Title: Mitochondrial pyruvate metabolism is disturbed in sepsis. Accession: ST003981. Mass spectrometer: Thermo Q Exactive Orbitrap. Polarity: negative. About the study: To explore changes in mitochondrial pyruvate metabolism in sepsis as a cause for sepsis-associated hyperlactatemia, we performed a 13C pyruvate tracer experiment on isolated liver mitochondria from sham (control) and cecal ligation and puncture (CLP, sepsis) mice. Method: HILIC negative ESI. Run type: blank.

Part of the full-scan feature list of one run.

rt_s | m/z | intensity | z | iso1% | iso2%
1502 | 280.191 | 4.7e7 | - | - | -
1506 | 115.921 | 2.9e7 | - | - | -
1507 | 256.155 | 2.2e7 | 1 | 15 | -
1507 | 210.150 | 1.9e7 | 1 | 14 | -
1511 | 161.046 | 2.2e7 | - | - | -
1514 | 212.075 | 3.5e7 | - | - | -
1514 | 115.921 | 2.9e7 | - | - | -
1514 | 161.046 | 2.0e7 | - | - | -
1517 | 115.921 | 2.6e7 | - | - | -
1519 | 312.217 | 3.4e7 | 1 | 18 | -
1521 | 87.045 | 2.3e7 | - | - | -
1525 | 240.160 | 5.9e7 | 1 | 15 | 1
1525 | 87.045 | 3.0e7 | - | - | -
1525 | 156.103 | 2.4e7 | - | - | -
1531 | 161.046 | 2.0e7 | - | - | -
1539 | 115.921 | 2.4e7 | - | - | -
1539 | 161.046 | 1.9e7 | - | - | -
1547 | 115.921 | 2.6e7 | - | - | -
1547 | 282.206 | 2.3e7 | 1 | 17 | -
1552 | 161.046 | 2.1e7 | - | - | -
1558 | 115.921 | 2.7e7 | - | - | -
1564 | 161.046 | 2.1e7 | - | - | -
1565 | 115.921 | 2.9e7 | - | - | -
1568 | 385.269 | 1.9e7 | 1 | 21 | 2
1571 | 161.046 | 1.9e7 | - | - | -
1576 | 198.186 | 2.5e7 | 1 | 13 | -
1579 | 115.921 | 3.0e7 | - | - | -
1579 | 161.046 | 2.2e7 | - | - | -
1581 | 115.921 | 2.9e7 | - | - | -
1587 | 161.046 | 1.9e7 | - | - | -
1590 | 115.921 | 3.6e7 | - | - | -
1590 | 141.017 | 3.9e7 | - | - | -
1593 | 342.226 | 3.7e7 | 1 | 19 | -
1594 | 161.045 | 2.0e7 | - | - | -
1595 | 282.206 | 2.2e7 | 1 | 17 | -
1596 | 115.921 | 4.2e7 | - | - | -
1596 | 210.150 | 2.2e7 | - | - | -
1596 | 353.242 | 1.7e7 | 1 | 21 | -
1597 | 141.017 | 7.0e7 | - | - | -
1597 | 348.263 | 3.0e7 | 1 | 21 | -
1599 | 141.017 | 6.7e7 | 1 | 5 | -
1600 | 141.017 | 7.0e7 | 1 | 5 | -
1600 | 280.191 | 5.0e7 | 1 | 17 | 1
1600 | 87.045 | 2.2e7 | - | - | -
1608 | 141.017 | 5.0e7 | - | - | -
1610 | 161.046 | 2.1e7 | - | - | -
1610 | 341.242 | 2.0e7 | 1 | 20 | -
1612 | 115.921 | 4.1e7 | - | - | -
1612 | 87.045 | 2.2e7 | - | - | -
1612 | 130.944 | 2.0e7 | - | - | -
1615 | 87.045 | 2.2e7 | - | - | -
1615 | 161.045 | 2.1e7 | - | - | -
1616 | 115.921 | 3.5e7 | - | - | -
1618 | 161.045 | 1.8e7 | - | - | -
1620 | 367.258 | 2.0e8 | 1 | 22 | 2
1621 | 161.045 | 2.0e7 | - | - | -
1624 | 141.017 | 3.5e7 | - | - | -
1624 | 161.045 | 2.1e7 | - | - | -
1625 | 399.321 | 1.8e7 | 1 | 25 | -
1632 | 326.305 | 9.0e7 | 1 | 21 | 2
1632 | 161.045 | 1.9e7 | - | - | -
1634 | 115.921 | 3.3e7 | - | - | -
1634 | 161.046 | 2.1e7 | - | - | -
1637 | 230.175 | 2.5e7 | 1 | 13 | -
1638 | 115.921 | 3.2e7 | - | - | -
1642 | 212.075 | 4.5e7 | - | - | -
1642 | 115.921 | 3.5e7 | - | - | -
1642 | 161.046 | 2.1e7 | - | - | -
1651 | 161.046 | 1.9e7 | - | - | -
1651 | 115.921 | 3.1e7 | - | - | -
1655 | 369.274 | 2.7e7 | 1 | 22 | -
1655 | 161.046 | 1.8e7 | - | - | -
1655 | 115.921 | 3.0e7 | - | - | -
1658 | 161.046 | 2.0e7 | - | - | -
1662 | 282.206 | 5.0e7 | 1 | 17 | 1
1664 | 326.305 | 4.7e7 | - | - | -
1664 | 87.045 | 2.3e7 | - | - | -
1667 | 161.046 | 1.8e7 | - | - | -
1676 | 161.046 | 2.0e7 | - | - | -
1678 | 399.321 | 3.2e7 | 1 | 23 | -
1682 | 212.075 | 4.7e7 | - | - | -
1683 | 115.921 | 2.8e7 | - | - | -
1687 | 115.921 | 2.9e7 | - | - | -
1689 | 282.206 | 4.8e7 | 1 | 17 | -
1690 | 342.226 | 1.7e7 | - | - | -
1692 | 87.045 | 2.2e7 | - | - | -
1692 | 142.124 | 1.7e7 | 1 | 9 | -
1693 | 344.242 | 2.7e7 | - | - | -
1694 | 284.222 | 4.2e7 | - | - | -
1701 | 115.921 | 2.7e7 | - | - | -
1704 | 212.075 | 4.9e7 | - | - | -
1704 | 161.046 | 1.9e7 | - | - | -
1710 | 161.046 | 1.9e7 | - | - | -
1712 | 326.232 | 7.3e7 | 1 | 20 | -
1713 | 161.046 | 2.0e7 | - | - | -
1719 | 115.921 | 2.8e7 | - | - | -
1720 | 265.147 | 1.5e8 | 1 | 13 | 4
1723 | 212.075 | 5.0e7 | - | - | -
1724 | 115.921 | 2.5e7 | - | - | -
1726 | 161.046 | 1.8e7 | - | - | -
